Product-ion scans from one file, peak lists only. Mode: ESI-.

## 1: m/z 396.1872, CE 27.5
mass/charge  Abundance (%)
61.9883  100
59.0138  3

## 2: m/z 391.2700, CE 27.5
mass/charge  Abundance (%)
59.0138  100
191.0554  57
61.9885  13
144.9412  13
85.8808  12
77.8768  12
151.8806  11
65.9436  10

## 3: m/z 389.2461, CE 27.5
mass/charge  Abundance (%)
191.0557  100
59.0137  33
264.1411  17
315.3878  16
141.0130  15
185.8060  14
80.9227  14
78.9011  14

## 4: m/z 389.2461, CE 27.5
mass/charge  Abundance (%)
191.0560  100
59.0137  78
92.1084  24
255.2332  20
80.9650  20
61.9884  20
197.1180  12
343.2856  11
65.9187  9
82.9541  9
218.8357  9
62.9234  7
54.8909  6

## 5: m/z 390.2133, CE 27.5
mass/charge  Abundance (%)
61.9883  100

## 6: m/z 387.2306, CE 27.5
mass/charge  Abundance (%)
92.1018  100
161.6136  96
85.4873  84
96.0686  79
59.0138  77
178.2918  76
60.8190  74
66.3459  72
164.3380  69
50.7812  58
50.7688  58

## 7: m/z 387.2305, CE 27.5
mass/charge  Abundance (%)
92.1090  100
59.0138  98
148.0186  64
222.2345  61
173.0791  57

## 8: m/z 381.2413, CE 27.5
mass/charge  Abundance (%)
59.0137  100
78.9588  48
217.0033  43
96.9695  21
174.9920  11
363.1222  10

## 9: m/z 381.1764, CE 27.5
mass/charge  Abundance (%)
59.0137  100

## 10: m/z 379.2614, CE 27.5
mass/charge  Abundance (%)
59.0139  100
253.7644  66
311.1647  60
286.0913  60

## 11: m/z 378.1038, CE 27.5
mass/charge  Abundance (%)
61.9883  100

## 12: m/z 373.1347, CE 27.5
mass/charge  Abundance (%)
191.0560  100
85.0294  11
93.0344  4
127.0399  3

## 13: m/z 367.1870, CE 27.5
mass/charge  Abundance (%)
61.9882  100

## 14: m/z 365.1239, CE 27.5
mass/charge  Abundance (%)
143.0502  100
59.0138  52

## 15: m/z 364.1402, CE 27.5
mass/charge  Abundance (%)
61.9882  100
59.0138  9

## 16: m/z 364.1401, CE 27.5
mass/charge  Abundance (%)
61.9882  100

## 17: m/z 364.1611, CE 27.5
mass/charge  Abundance (%)
61.9882  100

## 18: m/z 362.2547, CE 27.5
mass/charge  Abundance (%)
61.9883  100

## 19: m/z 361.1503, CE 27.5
mass/charge  Abundance (%)
59.0138  100
191.0557  5

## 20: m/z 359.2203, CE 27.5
mass/charge  Abundance (%)
277.2170  100
59.0138  26
359.2205  21

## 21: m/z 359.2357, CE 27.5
mass/charge  Abundance (%)
59.0138  100
217.0031  51
61.9885  17
92.1022  17
297.9700  17
174.9917  15
68.9200  11

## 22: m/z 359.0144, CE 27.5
mass/charge  Abundance (%)
59.0137  100
217.0028  73
174.9921  24
201.0255  20
359.0150  3
157.0353  3

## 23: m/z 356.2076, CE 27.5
mass/charge  Abundance (%)
61.9883  100

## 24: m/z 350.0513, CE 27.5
mass/charge  Abundance (%)
61.9882  100

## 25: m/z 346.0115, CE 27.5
mass/charge  Abundance (%)
61.9882  100
204.0000  31
59.0137  20
202.0270  6
203.0229  5

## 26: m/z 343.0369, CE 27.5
mass/charge  Abundance (%)
59.0137  100
201.0255  74
157.0355  6
159.0148  5

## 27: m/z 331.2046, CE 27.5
mass/charge  Abundance (%)
295.2278  100
195.1376  11
300.9570  9
78.9990  7

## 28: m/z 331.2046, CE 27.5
mass/charge  Abundance (%)
295.2278  100
195.1376  11
300.9570  9
78.9990  7

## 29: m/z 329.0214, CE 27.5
mass/charge  Abundance (%)
159.0147  100
187.0096  98
59.0137  63
201.0256  12
117.0042  10
329.0209  4
115.0248  3
170.9785  3

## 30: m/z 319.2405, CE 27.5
mass/charge  Abundance (%)
286.7113  100
184.0934  89
276.0847  82
75.9259  72

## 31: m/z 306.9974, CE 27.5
mass/charge  Abundance (%)
96.9599  100

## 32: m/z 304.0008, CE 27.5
mass/charge  Abundance (%)
61.9883  100
59.0138  33
161.9894  17
161.0116  11
304.0000  11
160.0161  10
134.9704  4
159.0150  4
162.9650  4
60.0172  3

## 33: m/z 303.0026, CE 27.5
mass/charge  Abundance (%)
96.9599  100
78.9589  4

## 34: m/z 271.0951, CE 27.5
mass/charge  Abundance (%)
71.0195  100
50.2198  97
68.3603  96
57.5396  96
65.8555  94

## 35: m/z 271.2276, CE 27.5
mass/charge  Abundance (%)
59.0138  100
271.2277  51

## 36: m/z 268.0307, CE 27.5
mass/charge  Abundance (%)
61.9882  100

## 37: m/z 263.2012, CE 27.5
mass/charge  Abundance (%)
263.2011  100
93.7371  3
230.6770  3
73.2954  3
54.8166  3
147.0811  3
65.1150  3
70.4882  3

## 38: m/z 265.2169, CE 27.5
mass/charge  Abundance (%)
265.2170  100
92.1018  9
92.1082  5
96.9599  4
59.0139  2
152.1470  2
90.8955  2
197.1258  1
261.0134  1

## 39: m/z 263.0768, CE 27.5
mass/charge  Abundance (%)
59.0137  100

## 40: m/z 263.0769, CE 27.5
mass/charge  Abundance (%)
59.0138  100

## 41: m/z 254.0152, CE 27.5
mass/charge  Abundance (%)
61.9883  100

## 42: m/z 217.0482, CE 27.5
mass/charge  Abundance (%)
116.9285  100
199.8509  53
99.9259  34
63.9458  23

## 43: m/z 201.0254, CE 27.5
mass/charge  Abundance (%)
59.0137  100
201.0254  15
157.0352  5
159.0149  3

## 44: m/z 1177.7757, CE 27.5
mass/charge  Abundance (%)
455.3531  100
277.2169  13
721.4173  10
207.1025  7

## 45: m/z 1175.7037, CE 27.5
mass/charge  Abundance (%)
631.3641  100
145.0293  90
117.0344  24
119.0500  15
587.3740  11
543.3326  7
632.3682  6
569.3637  3

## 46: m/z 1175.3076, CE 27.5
mass/charge  Abundance (%)
191.0560  100
675.1932  48
93.0343  11
173.0451  6
85.0293  5
145.0294  4
163.0399  3

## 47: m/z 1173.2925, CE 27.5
mass/charge  Abundance (%)
579.1357  100
593.1512  73
369.0613  44
353.0666  40
399.0721  36
339.0508  34
383.0771  29
513.1036  25
297.0758  17
191.0558  13
489.1039  12
311.0555  11
313.0717  10
312.0637  10
325.0717  9
295.0612  9
429.0827  9
473.1088  8

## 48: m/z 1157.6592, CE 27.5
mass/charge  Abundance (%)
501.3224  100
483.3119  28
637.3232  27
211.1338  16
655.3307  15
207.1026  13
225.1131  8
391.2996  5
109.0660  4
502.3243  4
209.1178  4
379.3004  4
401.2337  4
409.3087  4
441.3012  4
163.1122  3

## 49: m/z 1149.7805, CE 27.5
mass/charge  Abundance (%)
455.3529  100
456.3556  4

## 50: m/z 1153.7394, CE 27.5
mass/charge  Abundance (%)
503.3378  100
407.2957  7
487.3436  5
1153.7377  5
191.0560  5
457.3321  4
504.3428  4

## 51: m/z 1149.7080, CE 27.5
mass/charge  Abundance (%)
501.3222  100
483.3115  27
485.3268  5
1149.7085  4
502.3258  4
83.0501  3
457.3336  3

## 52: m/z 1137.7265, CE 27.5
mass/charge  Abundance (%)
677.4971  100
225.1607  13
83.0501  10
451.3289  10
415.2338  7
678.4998  6
659.4865  4
101.0242  4
373.2227  4
81.0344  3

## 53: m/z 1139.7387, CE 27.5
mass/charge  Abundance (%)
487.3428  100
651.3890  20
633.3828  13
121.0295  12
145.0293  10
119.0501  5
488.3472  5
117.0342  3
469.3332  3

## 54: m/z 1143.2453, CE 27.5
mass/charge  Abundance (%)
300.0275  100
505.0988  77
271.0247  57
255.0298  28
301.0345  21
243.0297  9
151.0037  7
191.0562  7
227.0350  3
506.1003  3

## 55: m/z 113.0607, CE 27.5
mass/charge  Abundance (%)
68.9956  100
85.0296  8
69.0344  4
92.1077  4

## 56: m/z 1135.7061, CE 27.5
mass/charge  Abundance (%)
633.3798  100
457.3325  82
145.0294  58
501.3224  54
117.0343  14
119.0501  10
634.3856  7
393.3165  5
191.0562  4
439.3225  4

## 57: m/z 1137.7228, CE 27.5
mass/charge  Abundance (%)
649.3749  100
145.0293  69
119.0500  57
121.0293  54
117.0344  19
569.3647  17
631.3631  15
487.3448  13
587.3765  9
511.3059  7
650.3791  7

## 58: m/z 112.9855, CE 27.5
mass/charge  Abundance (%)
68.9956  100
112.9855  4

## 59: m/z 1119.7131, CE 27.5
mass/charge  Abundance (%)
633.3798  100
145.0294  70
117.0344  18
119.0500  11
634.3835  4

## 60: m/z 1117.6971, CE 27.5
mass/charge  Abundance (%)
631.3642  100
145.0294  79
117.0344  20
119.0500  15
587.3737  10
485.3282  6
632.3696  3

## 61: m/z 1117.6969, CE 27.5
mass/charge  Abundance (%)
631.3641  100
145.0293  87
117.0344  25
119.0500  15
587.3742  10
632.3678  3

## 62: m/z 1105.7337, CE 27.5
mass/charge  Abundance (%)
633.3800  100
145.0294  76
117.0344  19
471.3482  12
119.0500  11
634.3824  4

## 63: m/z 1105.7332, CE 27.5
mass/charge  Abundance (%)
633.3798  100
145.0294  73
117.0344  20
471.3479  12
119.0500  9
163.0399  5
589.3905  4
634.3829  4
615.3685  4

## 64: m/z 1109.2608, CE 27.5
mass/charge  Abundance (%)
609.1466  100
369.0613  48
399.0719  39
489.1037  17
339.0509  14
298.0480  10
313.0715  10
429.0826  9
312.0641  9
311.0562  8
341.0667  8
411.0720  7
327.0511  6
133.0293  6
381.0613  6
191.0558  5
353.0660  5
299.0557  4

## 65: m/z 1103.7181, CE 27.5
mass/charge  Abundance (%)
633.3795  100
145.0294  77
117.0344  21
119.0500  13
457.3351  5
634.3816  5
469.3325  5
425.3429  4

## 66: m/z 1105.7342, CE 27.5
mass/charge  Abundance (%)
471.3479  100
633.3798  81
145.0294  70
117.0344  20
634.3826  17
119.0500  12
635.3837  8
353.2863  5
407.3319  5
146.0326  4
472.3495  4

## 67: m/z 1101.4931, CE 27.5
mass/charge  Abundance (%)
1101.4937  100
80.9650  57
225.0075  40
79.9573  17
164.9861  17
191.0556  16
94.9807  14
909.4379  9
152.9865  8
148.9911  7
134.9757  7
206.9969  5
353.1402  5
85.0293  5
116.9282  4
125.0252  3
122.9758  2
78.9858  2

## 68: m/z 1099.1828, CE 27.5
mass/charge  Abundance (%)
300.0273  100
505.0988  81
271.0245  56
301.0348  31
255.0296  27
151.0035  9
243.0296  9
178.9982  4
506.1016  3

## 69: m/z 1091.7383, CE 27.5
mass/charge  Abundance (%)
487.3427  100
603.3903  79
469.3320  16
585.3794  12

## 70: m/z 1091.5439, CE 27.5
mass/charge  Abundance (%)
191.0560  100
899.4794  46
283.1339  13
85.0294  13
867.4563  9
353.1391  8
311.1286  7
1091.5372  7
187.0398  7
93.0343  5
327.1605  5
1059.5195  4
309.1496  4
127.0400  4
371.1498  4
301.1440  4
900.4788  3
227.0349  3

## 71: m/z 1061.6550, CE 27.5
mass/charge  Abundance (%)
501.3224  100
409.3110  37
559.2769  24
453.3009  18
191.0562  15
515.3343  13
455.3177  12
471.3105  9
425.3061  9
379.3007  9
363.2670  7
502.3278  4
427.3201  4
407.2974  3

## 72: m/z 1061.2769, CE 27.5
mass/charge  Abundance (%)
191.0560  100
353.0876  21
85.0294  5

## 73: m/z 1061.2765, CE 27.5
mass/charge  Abundance (%)
191.0559  100
353.0876  20
85.0293  5

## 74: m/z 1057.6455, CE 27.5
mass/charge  Abundance (%)
543.3334  100
483.3119  28
465.3014  22
419.2946  5
423.2924  4
471.3487  4
191.0561  4

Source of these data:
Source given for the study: Nerium oleander
Mass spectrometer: Q Exactive
Study: Reference metabolome of Nerium oleander, several tissues, redundant spectra removed
